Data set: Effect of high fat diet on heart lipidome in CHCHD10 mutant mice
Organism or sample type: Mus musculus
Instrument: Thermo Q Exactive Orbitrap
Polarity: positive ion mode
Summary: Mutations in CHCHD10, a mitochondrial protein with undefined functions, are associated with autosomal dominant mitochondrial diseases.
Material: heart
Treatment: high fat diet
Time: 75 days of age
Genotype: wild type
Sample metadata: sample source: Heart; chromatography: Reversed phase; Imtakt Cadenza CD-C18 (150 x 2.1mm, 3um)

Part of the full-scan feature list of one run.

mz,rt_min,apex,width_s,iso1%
829.6772,19.90,8.3e5,7,-
860.6128,19.90,7.2e5,20,-
639.5699,19.90,5.2e5,5,-
902.6601,19.90,5.1e5,7,-
750.5370,19.91,6.3e6,12,49
552.5346,19.91,2.0e6,9,49
643.5270,19.91,9.7e5,8,49
766.5130,19.91,9.3e5,9,-
581.5721,19.91,8.2e5,9,-
385.2732,19.91,8.1e5,7,-
611.1843,19.91,7.6e5,16,-
649.5187,19.91,6.2e5,10,-
666.4621,19.91,4.7e5,7,-
834.5381,19.91,3.3e5,8,-
663.4949,19.93,4.0e6,10,45
534.5241,19.93,3.5e6,8,38
852.5856,19.93,3.0e6,12,63
559.5166,19.93,2.6e6,9,32
679.4692,19.93,2.1e6,8,-
610.6244,19.93,1.8e6,8,44
807.5749,19.93,1.5e6,19,-
667.5291,19.93,1.4e6,10,66
832.5822,19.93,1.1e6,16,56
582.5941,19.93,8.7e5,5,-
575.4902,19.93,8.5e5,6,43
282.2786,19.93,7.7e5,9,-
596.6083,19.93,7.6e5,8,-
748.5251,19.93,6.7e5,15,-
1074.0625,19.93,6.7e5,6,-
801.6178,19.93,5.2e5,27,-
836.5448,19.93,4.4e5,12,-
773.5243,19.93,3.6e5,9,-
784.6210,19.93,3.3e5,8,-
846.6342,19.95,4.9e6,10,57
736.5861,19.95,2.1e6,9,51
595.5873,19.95,7.3e5,7,-
817.5551,19.95,6.0e5,8,-
775.6037,19.95,5.6e5,15,-
810.6308,19.95,4.9e5,13,-
793.6499,19.95,4.9e5,5,-
574.5163,19.95,4.9e5,7,-
771.6368,19.95,4.7e5,16,-
666.5132,19.95,4.1e5,7,-
876.5855,19.95,3.1e5,6,-
689.5104,19.97,5.4e6,9,50
705.4851,19.97,2.5e6,9,64
584.5610,19.97,1.3e6,9,48
877.6460,19.97,5.6e5,6,-
921.5896,19.97,5.1e5,9,-
792.6490,19.97,4.9e5,7,-
929.7416,19.97,4.7e5,10,-
852.6459,19.99,5.3e6,12,54
804.5888,19.99,4.7e6,10,56
798.5393,19.99,1.9e6,23,48
724.5629,19.99,1.5e6,9,59
849.5980,19.99,1.3e6,10,68
865.5714,19.99,7.3e5,10,78
858.5977,19.99,6.9e5,9,-
818.5967,19.99,5.5e5,15,59
895.5737,19.99,5.3e5,10,-
914.7218,19.99,4.2e5,10,-
856.5813,19.99,3.9e5,8,-
827.6176,20.01,1.5e6,8,52
622.5395,20.01,1.1e6,10,39
830.5657,20.01,6.4e5,14,-
928.7379,20.01,4.3e5,12,-
915.7259,20.01,3.9e5,8,-
808.5827,20.03,4.0e6,14,51
775.5450,20.03,7.4e5,20,-
685.4355,20.03,5.0e5,10,-
600.5321,20.03,3.6e5,7,-
573.4881,20.03,3.3e5,9,-
816.5252,20.05,1.7e6,9,52
704.5944,20.05,1.3e6,12,50
560.5397,20.05,1.3e6,9,35
578.5502,20.05,1.2e6,9,37
1050.8367,20.05,7.8e5,8,62
637.5556,20.05,6.4e5,11,37
871.6565,20.05,5.6e5,9,-
536.1649,20.05,3.7e5,30,-
768.6259,20.05,3.6e5,8,-
1025.7355,20.05,3.4e5,4,-
710.5705,20.07,3.2e6,11,64
731.5767,20.07,3.2e6,9,29
608.5246,20.07,1.2e6,14,43
742.5364,20.07,1.0e6,11,44
822.5393,20.07,9.7e5,9,56
1155.8007,20.07,9.3e5,9,82
715.5269,20.07,6.6e5,7,-
730.6095,20.07,5.8e5,16,-
896.6476,20.07,5.2e5,9,59
579.5336,20.07,5.0e5,6,21
831.5684,20.07,3.9e5,5,-
1177.7806,20.07,3.4e5,6,60
822.5987,20.09,2.2e6,11,69
890.6618,20.09,1.1e6,11,56
540.5334,20.09,4.8e5,7,53
855.6570,20.09,4.8e5,18,68
879.6950,20.09,4.7e5,9,70
869.6739,20.09,4.3e5,22,57
899.7313,20.09,3.9e5,13,-
613.4799,20.09,3.8e5,7,-
898.7286,20.09,3.6e5,11,-
793.6128,20.11,4.6e6,14,-
750.5597,20.11,1.7e6,46,-
776.6601,20.11,1.1e6,7,-
731.6073,20.11,8.5e5,21,-
670.5601,20.11,6.2e5,7,-
912.7428,20.11,4.3e5,13,77
717.5909,20.11,3.2e5,9,-
755.5773,20.13,4.3e6,13,-
605.5509,20.13,1.9e6,11,45
784.5261,20.13,1.4e6,8,38
830.6542,20.13,1.1e6,15,-
833.6076,20.13,6.9e5,25,-
1134.7873,20.13,3.8e5,7,66
791.5394,20.15,6.0e5,20,-
1193.7754,20.15,3.1e5,11,-
932.7024,20.17,8.5e5,9,48
964.7296,20.17,5.2e5,7,79
904.7426,20.17,4.8e5,8,53
954.6857,20.19,6.4e5,9,68
870.6316,20.19,4.4e5,8,-
766.5747,20.21,3.9e6,9,43
853.6783,20.21,2.0e6,8,59
792.5869,20.21,1.2e6,33,-
338.2766,20.21,6.0e5,15,-
424.4143,20.21,3.8e5,7,-
872.7170,20.23,4.5e6,11,55
824.6123,20.23,3.7e6,8,47
821.6506,20.23,2.9e6,7,-
563.4643,20.23,1.4e6,9,51
799.6044,20.23,1.0e6,9,-
751.5630,20.23,1.0e6,55,-
716.5575,20.23,7.4e5,9,44
524.4752,20.23,5.8e5,9,-
365.3046,20.23,5.1e5,11,-
835.6642,20.23,4.2e5,11,-
614.5543,20.23,3.8e5,6,-
389.3047,20.23,3.8e5,7,-
886.6264,20.23,3.6e5,13,-
639.4952,20.25,4.5e6,9,44
617.5134,20.25,1.9e6,12,44
700.5634,20.25,1.6e6,9,46
655.4695,20.25,1.6e6,11,39
783.6322,20.25,1.2e6,11,64
819.6428,20.25,1.1e6,11,-
827.6601,20.25,1.1e6,8,-
523.4717,20.25,1.0e6,11,-
1130.7524,20.25,6.4e5,8,49
878.6609,20.25,5.4e5,15,57
817.5541,20.25,4.7e5,15,-
888.6440,20.25,4.0e5,9,61
474.4019,20.25,3.5e5,14,-
737.0583,20.25,3.4e5,14,-
558.5088,20.27,1.6e6,9,36
1108.7708,20.27,7.4e5,8,84
1164.7522,20.27,5.4e5,15,-
579.4381,20.27,4.6e5,8,27
702.6028,20.27,4.3e5,8,30
614.4828,20.27,3.0e5,30,-
813.6823,20.28,6.8e6,12,53
681.4844,20.28,4.9e6,12,50
823.6386,20.28,3.0e6,12,-
756.6310,20.28,2.6e6,13,55
605.4538,20.28,1.1e6,12,-
388.3415,20.28,7.8e5,51,-
1180.7756,20.28,6.2e5,19,74
696.5756,20.28,4.5e5,14,58
631.5653,20.28,3.4e5,9,-
643.5289,20.30,6.2e6,9,48
794.6418,20.30,4.9e6,12,-
549.4872,20.30,2.9e6,12,47
589.4797,20.30,2.4e6,12,45
738.6228,20.30,7.7e5,9,52
361.2731,20.30,4.3e5,15,-
1185.7305,20.30,4.0e5,13,-
691.5261,20.32,6.6e6,15,50
1171.7536,20.32,4.6e6,12,63
852.5860,20.32,2.0e6,11,42
387.2888,20.32,1.1e6,8,27
625.5188,20.32,1.1e6,12,48
285.2419,20.32,1.1e6,11,-
1006.8129,20.32,1.0e6,9,59
1163.7500,20.32,6.9e5,19,-
774.7145,20.32,5.3e5,7,-
567.4976,20.32,4.2e5,7,-
662.9477,20.32,4.1e5,44,-
722.5926,20.32,3.4e5,9,-
669.5443,20.34,3.4e6,16,46
825.6865,20.34,1.9e6,11,49
606.4570,20.34,4.1e5,12,-
757.5927,20.34,3.2e5,14,-
707.5005,20.36,2.5e6,19,64
736.5869,20.36,1.6e6,11,49
697.3645,20.36,1.0e6,12,35
922.2891,20.36,6.9e5,9,91
651.5337,20.36,6.4e5,15,52
828.6472,20.38,6.5e6,28,56
854.6621,20.38,6.1e5,9,-
